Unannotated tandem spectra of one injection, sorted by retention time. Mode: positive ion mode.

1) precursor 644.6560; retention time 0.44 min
(240.866 100)  (139.915 40)  (341.816 19)  (341.829 7)

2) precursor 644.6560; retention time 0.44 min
(240.867 100)  (139.915 36)  (341.820 18)

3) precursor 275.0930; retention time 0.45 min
(114.056 100)  (130.049 20)  (130.057 19)  (95.025 18)  (84.047 15)  (86.060 12)  (172.122 12)  (99.020 10)  (174.076 10)  (84.043 9)  (170.104 9)  (158.067 8)  (258.147 8)  (212.856 8)  (115.065 7)  (126.060 7)  (153.916 7)  (158.084 7)

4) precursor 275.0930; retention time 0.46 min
(130.049 100)  (84.045 71)  (138.053 71)  (114.053 68)  (95.025 62)  (114.059 34)  (128.070 25)  (94.065 20)  (138.064 20)  (168.070 19)  (143.067 18)  (84.050 15)  (142.085 15)  (168.061 13)  (215.164 9)  (116.075 9)  (195.081 8)  (100.042 8)

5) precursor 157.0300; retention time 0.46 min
(82.053 100)  (111.056 87)  (83.060 51)  (81.045 30)  (83.068 12)  (84.048 4)  (95.059 3)  (112.068 2)  (112.031 2)  (115.053 2)  (110.083 2)

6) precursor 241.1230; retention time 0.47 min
(110.074 100)  (196.100 49)  (70.065 49)  (168.099 42)  (128.109 40)  (110.069 35)  (151.092 35)  (134.062 30)  (182.108 29)  (106.072 29)  (122.083 28)  (107.073 26)  (153.079 26)  (135.069 25)  (151.055 23)  (111.057 22)  (123.095 21)  (152.070 20)

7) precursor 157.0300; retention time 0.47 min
(111.054 100)  (83.060 84)  (82.052 82)  (82.058 54)  (81.045 42)  (81.051 20)  (142.064 10)  (111.097 9)  (98.061 8)  (130.063 8)  (129.043 8)  (95.060 6)  (56.046 6)  (68.044 6)  (95.068 6)  (93.054 6)  (124.070 5)  (88.092 5)

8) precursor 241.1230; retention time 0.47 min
(110.071 100)  (196.099 81)  (126.054 60)  (84.080 46)  (128.109 44)  (196.091 44)  (152.072 38)  (121.042 37)  (125.035 32)  (134.060 31)  (121.081 30)  (136.053 29)  (181.087 28)  (151.087 27)  (124.077 27)  (98.097 26)  (122.063 23)  (163.079 22)

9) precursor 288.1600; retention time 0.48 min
(158.081 100)  (126.055 84)  (140.071 67)  (100.077 49)  (117.102 42)  (127.038 35)  (127.046 28)  (116.072 23)  (158.089 22)  (128.072 20)  (112.047 20)  (112.039 19)  (114.092 18)  (104.109 17)  (127.056 15)  (84.047 15)  (98.064 15)  (141.070 14)

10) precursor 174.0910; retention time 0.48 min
(114.055 100)  (87.045 86)  (71.059 46)  (96.043 46)  (96.049 40)  (70.064 27)  (82.069 25)  (128.080 22)  (86.062 18)  (128.067 17)  (71.052 15)  (82.063 15)  (158.110 13)  (68.047 13)  (81.044 12)  (131.075 11)  (69.033 11)  (104.073 10)

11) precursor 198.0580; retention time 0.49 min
(110.071 100)  (93.046 20)  (83.062 15)  (121.075 15)  (109.073 11)  (139.073 9)  (122.095 9)  (111.049 8)  (163.086 7)  (135.101 7)  (124.076 7)  (94.068 7)  (69.034 7)  (95.060 6)  (138.055 6)  (111.073 6)  (114.059 5)  (107.062 5)

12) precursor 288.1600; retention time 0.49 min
(127.039 100)  (158.083 81)  (126.055 64)  (140.072 57)  (117.103 50)  (100.080 41)  (127.046 30)  (211.084 29)  (104.107 25)  (184.100 21)  (116.068 16)  (271.174 16)  (112.037 15)  (129.114 14)  (128.073 13)  (84.049 12)  (112.047 12)  (163.056 12)

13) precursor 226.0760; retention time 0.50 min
(128.033 100)  (81.069 45)  (109.075 31)  (100.041 26)  (146.046 20)  (81.074 15)  (149.077 14)  (128.043 13)  (98.097 12)  (123.094 10)  (180.108 10)  (137.082 10)  (163.123 10)  (129.036 9)  (148.099 9)  (137.103 9)  (146.041 9)  (82.028 8)

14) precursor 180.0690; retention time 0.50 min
(135.104 100)  (120.081 59)  (107.074 29)  (121.089 28)  (134.095 28)  (164.070 24)  (134.102 21)  (151.072 19)  (106.066 18)  (134.060 15)  (122.102 14)  (135.034 14)  (91.054 13)  (109.074 11)  (136.106 11)  (134.089 11)  (120.090 10)  (163.129 10)

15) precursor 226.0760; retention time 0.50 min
(128.034 100)  (81.070 81)  (109.078 36)  (146.048 29)  (100.038 26)  (163.124 19)  (146.039 18)  (96.082 16)  (191.120 14)  (109.071 13)  (180.101 12)  (137.090 11)  (121.071 10)  (82.031 10)  (101.952 9)  (95.068 9)  (124.114 9)  (79.053 8)

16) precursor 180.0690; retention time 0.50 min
(135.104 100)  (120.081 48)  (134.095 46)  (107.072 31)  (135.029 19)  (122.093 18)  (121.089 16)  (164.068 15)  (152.034 11)  (164.076 10)  (110.035 10)  (95.060 9)  (165.083 9)  (134.063 9)  (165.076 7)  (136.103 7)  (123.087 7)  (134.057 7)

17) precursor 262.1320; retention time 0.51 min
(244.154 100)  (130.052 38)  (244.168 23)  (144.066 22)  (97.031 21)  (96.046 17)  (115.039 14)  (162.076 13)  (226.143 13)  (112.113 7)  (127.039 6)  (98.061 6)  (126.054 5)  (127.047 5)  (84.053 5)  (162.086 4)  (84.043 4)  (245.155 4)

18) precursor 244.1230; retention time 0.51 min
(97.030 100)  (128.034 50)  (96.048 40)  (130.050 36)  (115.039 35)  (128.040 29)  (162.079 28)  (72.050 28)  (127.040 24)  (126.065 23)  (81.068 22)  (83.086 22)  (96.041 21)  (100.116 21)  (226.125 19)  (126.055 19)  (114.052 19)  (112.109 19)

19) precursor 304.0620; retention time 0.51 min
(201.066 100)  (185.094 28)  (201.076 24)  (199.049 20)  (114.056 16)  (155.060 15)  (183.055 14)  (173.072 11)  (145.076 9)  (202.065 9)  (172.087 5)  (130.048 4)  (186.077 4)  (130.064 3)  (189.066 3)  (100.038 3)  (168.109 3)  (245.050 3)

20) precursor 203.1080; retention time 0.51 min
(100.079 100)  (130.065 50)  (100.072 31)  (126.088 24)  (112.078 13)  (98.062 13)  (176.081 13)  (159.103 12)  (86.060 12)  (99.042 12)  (158.115 10)  (84.085 10)  (140.926 9)  (70.065 9)  (186.087 9)  (141.080 8)  (162.060 8)  (84.043 8)

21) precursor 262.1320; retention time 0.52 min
(244.153 100)  (130.048 26)  (144.068 22)  (244.165 20)  (245.157 16)  (226.143 15)  (97.030 15)  (96.044 12)  (127.038 12)  (162.075 12)  (115.040 9)  (112.117 5)  (102.055 5)  (84.043 4)  (112.111 4)  (96.052 3)  (145.050 3)  (172.113 3)

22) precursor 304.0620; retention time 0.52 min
(201.066 100)  (185.094 43)  (199.051 27)  (173.074 15)  (114.058 15)  (155.060 13)  (114.051 12)  (141.106 10)  (202.070 10)  (183.058 9)  (145.076 9)  (130.065 8)  (130.054 5)  (128.072 4)  (131.062 3)  (86.060 3)  (200.048 3)  (128.047 3)

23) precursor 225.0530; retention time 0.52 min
(128.036 100)  (146.044 36)  (81.073 19)  (81.068 19)  (100.039 17)  (101.950 12)  (165.106 11)  (82.037 10)  (165.075 10)  (110.030 9)  (104.112 8)  (104.032 8)  (123.103 8)  (180.075 8)  (72.047 8)  (137.080 7)  (146.055 7)  (180.107 6)

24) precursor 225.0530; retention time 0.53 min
(128.037 100)  (81.071 33)  (100.038 22)  (79.057 18)  (180.106 12)  (77.037 11)  (146.042 10)  (124.085 10)  (165.071 9)  (99.048 9)  (121.029 9)  (101.952 8)  (137.109 7)  (92.054 7)  (139.958 6)  (124.075 6)  (145.070 6)  (207.114 6)

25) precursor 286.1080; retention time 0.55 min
(185.097 100)  (138.097 16)  (138.057 14)  (100.050 12)  (113.037 12)  (240.080 11)  (143.083 11)  (222.064 11)  (112.076 11)  (149.095 10)  (166.056 10)  (173.071 9)  (241.073 9)  (128.075 9)  (152.031 9)  (148.999 8)  (168.105 8)  (124.077 8)

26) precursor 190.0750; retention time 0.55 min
(144.102 100)  (85.070 31)  (113.064 27)  (85.046 19)  (86.027 16)  (86.067 15)  (101.020 14)  (113.082 14)  (106.067 14)  (145.102 14)  (110.059 13)  (85.061 11)  (57.071 11)  (171.989 10)  (74.024 9)  (112.073 9)  (144.045 9)  (120.084 8)

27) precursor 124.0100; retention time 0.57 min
(80.050 100)  (78.035 74)  (77.037 24)  (79.059 16)  (95.065 14)  (65.037 7)  (79.056 7)  (63.034 6)  (109.053 6)  (50.014 6)  (122.023 6)  (106.027 5)  (91.049 5)  (106.064 5)  (94.066 5)  (104.055 5)  (51.022 4)  (78.087 4)

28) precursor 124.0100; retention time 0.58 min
(78.035 100)  (80.048 38)  (80.055 14)  (77.038 10)  (96.043 10)  (77.043 8)  (79.061 7)  (97.028 7)  (109.070 6)  (82.068 5)  (107.071 5)  (51.025 4)  (122.067 3)  (94.065 3)  (109.041 3)  (68.014 3)  (81.051 3)  (97.035 3)

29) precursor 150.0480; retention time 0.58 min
(119.033 100)  (109.053 89)  (109.044 82)  (119.039 80)  (133.052 78)  (108.041 71)  (135.057 45)  (108.051 35)  (83.062 33)  (94.047 33)  (134.046 30)  (117.064 27)  (123.070 26)  (92.030 24)  (96.059 24)  (94.042 23)  (65.040 22)  (134.060 19)

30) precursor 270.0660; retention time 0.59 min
(138.059 100)  (138.051 70)  (120.966 22)  (139.066 18)  (175.004 13)  (114.097 12)  (120.041 12)  (210.061 9)  (225.094 9)  (166.070 8)  (167.083 8)  (222.116 8)  (252.123 8)  (138.970 7)  (253.089 7)  (82.030 7)  (94.070 7)  (140.052 7)

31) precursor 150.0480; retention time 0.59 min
(133.052 100)  (109.050 60)  (119.034 50)  (133.061 27)  (106.040 26)  (135.049 21)  (119.044 19)  (108.042 19)  (94.042 18)  (82.041 17)  (92.022 17)  (123.065 13)  (134.048 13)  (108.052 12)  (53.018 9)  (79.053 9)  (118.056 9)  (58.065 9)

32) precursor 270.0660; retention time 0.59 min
(138.053 100)  (138.063 42)  (199.146 38)  (184.951 23)  (114.064 18)  (112.122 15)  (94.029 13)  (94.077 12)  (166.052 12)  (225.072 11)  (68.032 9)  (201.096 9)  (118.925 9)  (112.014 9)  (112.108 8)  (152.111 8)  (164.103 8)  (164.999 8)

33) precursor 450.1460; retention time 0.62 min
(432.166 100)  (228.112 41)  (227.111 40)  (237.116 36)  (201.080 34)  (242.916 31)  (288.116 30)  (433.182 27)  (210.085 24)  (164.124 24)  (254.119 22)  (138.099 21)  (147.095 21)  (209.097 20)  (252.111 20)  (432.144 20)  (173.055 19)  (179.012 18)

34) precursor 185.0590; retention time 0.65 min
(107.060 100)  (112.075 49)  (139.076 24)  (149.068 24)  (85.073 21)  (95.062 20)  (108.066 20)  (121.081 16)  (126.095 14)  (84.084 13)  (121.074 11)  (67.044 11)  (125.074 11)  (100.077 10)  (122.085 10)  (140.076 8)  (80.046 8)  (95.067 8)

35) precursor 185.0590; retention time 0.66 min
(107.059 100)  (112.078 40)  (107.067 33)  (98.059 16)  (121.075 15)  (114.094 12)  (111.092 11)  (125.073 11)  (126.089 8)  (108.053 8)  (108.066 8)  (168.074 7)  (94.056 6)  (80.053 5)  (110.098 5)  (149.069 5)  (67.046 5)  (95.057 5)

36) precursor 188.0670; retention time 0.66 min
(84.048 100)  (84.042 68)  (84.081 49)  (96.084 34)  (130.054 21)  (70.065 21)  (130.048 14)  (81.077 13)  (102.055 12)  (96.045 12)  (138.912 10)  (128.120 9)  (110.100 9)  (69.036 9)  (58.065 8)  (82.065 8)  (144.144 8)  (97.048 7)

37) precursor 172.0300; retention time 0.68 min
(82.029 100)  (82.035 33)  (82.071 30)  (82.064 22)  (100.038 14)  (126.055 14)  (108.045 13)  (84.044 12)  (137.046 11)  (98.058 10)  (84.049 10)  (108.056 9)  (53.042 8)  (54.036 8)  (128.044 8)  (113.965 7)  (125.066 7)  (108.071 7)

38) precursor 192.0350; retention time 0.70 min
(128.050 100)  (146.059 24)  (129.054 12)  (98.097 9)  (106.071 9)  (114.094 7)  (101.040 6)  (120.046 4)  (146.072 4)  (156.136 3)  (132.099 3)  (102.053 3)  (149.082 2)  (94.052 2)  (81.064 2)  (134.060 2)  (106.063 2)

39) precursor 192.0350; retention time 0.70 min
(128.050 100)  (146.060 24)  (98.097 24)  (91.059 9)  (146.068 8)  (77.046 7)  (129.059 7)  (133.102 6)  (103.056 5)  (174.150 4)  (133.038 4)  (148.062 4)  (133.084 4)  (134.060 3)  (69.072 3)  (101.037 3)  (157.040 3)  (85.027 3)

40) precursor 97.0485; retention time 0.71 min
(70.072 100)  (56.047 62)  (56.052 41)  (70.067 36)  (68.048 34)  (82.050 33)

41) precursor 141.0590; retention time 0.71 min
(82.041 100)  (99.070 37)  (68.048 32)  (68.052 27)  (68.025 26)  (123.056 24)  (97.083 22)  (114.055 20)  (98.082 18)  (86.062 14)  (96.082 12)  (83.045 10)  (99.064 10)  (83.068 9)  (110.084 9)  (127.035 9)  (57.042 9)  (69.034 9)

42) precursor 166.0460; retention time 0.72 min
(149.046 100)  (107.078 68)  (124.052 64)  (135.029 49)  (107.070 47)  (135.037 22)  (148.080 21)  (120.081 21)  (110.041 20)  (106.064 16)  (92.049 16)  (120.089 15)  (125.058 13)  (151.061 13)  (148.073 11)  (93.057 11)  (84.960 11)  (105.052 10)

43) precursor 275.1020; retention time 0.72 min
(152.072 100)  (146.095 94)  (170.082 91)  (198.077 58)  (216.089 57)  (124.074 55)  (128.083 39)  (124.082 25)  (86.060 25)  (130.049 24)  (99.013 15)  (84.086 15)  (146.085 13)  (125.036 13)  (74.097 13)  (74.104 12)  (125.079 12)  (85.027 10)

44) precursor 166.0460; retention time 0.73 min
(107.074 100)  (149.045 94)  (120.081 86)  (135.029 70)  (149.054 41)  (124.051 33)  (92.057 21)  (148.070 20)  (148.079 20)  (151.065 16)  (110.033 16)  (150.052 15)  (109.054 12)  (84.959 12)  (107.026 10)  (108.077 10)  (134.049 9)  (106.060 9)

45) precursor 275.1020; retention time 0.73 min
(198.076 100)  (124.075 87)  (216.086 83)  (128.083 54)  (152.067 51)  (152.078 49)  (170.080 40)  (146.093 33)  (114.060 27)  (86.061 25)  (170.087 20)  (130.051 17)  (171.084 14)  (199.081 14)  (86.032 13)  (168.081 12)  (84.042 11)  (187.875 10)

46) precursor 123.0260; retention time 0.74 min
(80.050 100)  (78.035 37)  (81.061 8)  (79.038 7)  (106.066 6)  (94.068 6)  (77.037 4)  (68.055 3)  (72.030 3)  (81.050 3)  (106.033 2)  (109.060 2)  (53.039 2)

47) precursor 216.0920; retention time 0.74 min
(113.024 100)  (157.051 98)  (85.028 23)  (111.047 21)  (84.081 8)  (112.079 6)  (124.075 6)  (129.052 5)  (132.080 4)  (171.055 4)  (70.066 4)  (143.079 4)  (67.015 3)  (114.021 3)  (152.106 3)  (170.071 3)  (118.097 3)  (129.018 3)

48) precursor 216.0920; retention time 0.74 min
(113.024 100)  (157.052 77)  (111.044 26)  (111.054 6)  (110.978 6)  (85.027 6)  (70.065 5)  (112.075 5)  (129.052 4)  (86.064 4)  (114.026 4)  (67.020 4)  (87.044 4)  (167.068 4)  (110.086 3)  (71.050 3)  (84.041 3)  (82.027 3)

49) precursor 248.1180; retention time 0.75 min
(87.043 100)  (87.049 40)  (100.975 17)  (138.056 13)  (127.044 10)  (189.060 9)  (123.058 9)  (132.048 9)  (125.100 8)  (146.059 7)  (72.078 6)  (84.044 6)  (103.036 6)  (117.062 6)  (84.083 6)  (88.017 6)  (118.015 6)  (127.080 6)

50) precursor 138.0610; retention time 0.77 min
(108.081 100)  (121.090 62)  (94.066 56)  (120.081 29)  (92.051 21)  (95.075 20)  (123.068 13)  (77.039 12)  (122.060 11)  (136.076 9)  (93.045 8)  (109.082 6)  (107.073 6)  (106.067 6)  (123.076 6)  (93.075 5)  (105.058 5)  (65.040 5)

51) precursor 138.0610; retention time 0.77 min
(108.081 100)  (121.089 77)  (94.065 43)  (120.082 33)  (122.059 12)  (91.053 9)  (92.049 9)  (77.041 9)  (107.075 9)  (109.085 9)  (106.065 8)  (110.097 6)  (136.080 6)  (93.053 5)  (95.072 5)  (96.082 5)  (93.071 5)  (136.074 4)

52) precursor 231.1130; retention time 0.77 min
(116.070 100)  (115.088 90)  (158.084 57)  (70.064 53)  (158.077 51)  (144.114 39)  (172.107 39)  (72.046 22)  (128.040 19)  (60.050 19)  (140.076 18)  (70.071 18)  (97.076 18)  (112.074 18)  (158.091 17)  (143.021 16)  (72.084 16)  (71.069 13)

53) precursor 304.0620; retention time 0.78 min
(201.065 100)  (201.076 30)  (185.093 22)  (199.051 17)  (114.054 10)  (155.056 8)  (145.076 8)  (173.068 7)  (130.069 6)  (155.064 6)  (175.097 6)  (172.089 6)  (158.067 5)  (128.034 5)  (111.062 5)  (171.055 4)  (90.056 3)  (104.106 3)

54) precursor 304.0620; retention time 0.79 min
(201.067 100)  (199.049 21)  (155.061 19)  (185.094 18)  (114.054 17)  (145.075 12)  (202.070 12)  (183.057 9)  (199.058 7)  (202.063 5)  (125.025 5)  (130.062 5)  (189.066 4)  (198.056 4)  (142.092 4)  (157.099 3)  (84.083 3)  (186.080 3)

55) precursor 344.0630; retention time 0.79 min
(326.084 100)  (269.065 64)  (241.065 25)  (153.070 24)  (165.065 21)  (134.035 20)  (126.048 19)  (123.052 17)  (197.049 17)  (197.035 16)  (280.069 16)  (107.030 15)  (138.969 13)  (298.086 13)  (143.089 12)  (267.132 12)  (115.085 12)  (242.061 12)

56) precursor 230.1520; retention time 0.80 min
(100.077 100)  (72.052 23)  (172.097 17)  (213.125 15)  (98.058 13)  (170.072 12)  (158.082 12)  (110.060 9)  (115.087 6)  (70.062 6)  (114.089 6)  (110.091 6)  (114.097 6)  (126.088 6)  (189.131 6)  (185.076 5)  (87.047 5)  (112.077 5)

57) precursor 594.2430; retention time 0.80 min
(391.182 100)  (392.187 28)  (244.129 12)  (373.172 9)  (133.101 9)  (259.094 6)  (576.259 5)  (262.139 3)  (133.092 3)  (577.254 3)  (576.244 3)  (354.053 3)  (558.239 2)  (351.176 2)  (115.084 2)  (186.044 2)

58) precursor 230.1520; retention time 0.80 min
(100.077 100)  (114.090 20)  (126.095 12)  (112.073 12)  (143.089 10)  (84.084 8)  (102.081 8)  (85.033 7)  (101.078 7)  (213.102 7)  (114.060 7)  (141.042 6)  (148.093 6)  (126.089 6)  (124.026 5)  (110.097 5)  (202.062 5)  (98.023 5)

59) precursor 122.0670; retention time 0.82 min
(106.066 100)  (77.039 43)  (77.047 35)  (81.070 26)  (94.086 21)  (107.076 20)  (79.055 17)  (107.065 16)  (120.087 16)  (95.057 13)  (106.058 13)  (94.058 12)  (93.045 9)  (78.037 8)  (96.052 8)  (94.047 7)  (103.055 7)  (107.050 7)

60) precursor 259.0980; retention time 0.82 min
(84.081 100)  (195.120 35)  (84.088 26)  (145.080 24)  (133.079 18)  (114.052 17)  (152.066 15)  (170.081 15)  (116.069 12)  (170.088 10)  (84.042 9)  (85.068 9)  (96.052 9)  (168.104 8)  (114.056 8)  (141.060 8)  (142.047 8)  (201.066 8)

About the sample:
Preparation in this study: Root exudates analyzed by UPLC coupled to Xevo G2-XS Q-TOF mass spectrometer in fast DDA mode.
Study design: Root exudates of about 19 cover crop species were profiled by untapped LC-MS/MS in data-dependent acquisition mode. Each species has about three replicates, alongside pooled QC and blank samples. The design supports comparing exudate profiles between species.
Run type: pooled QC
Study: CoverCrop RootExudates LCMS/MS DDA
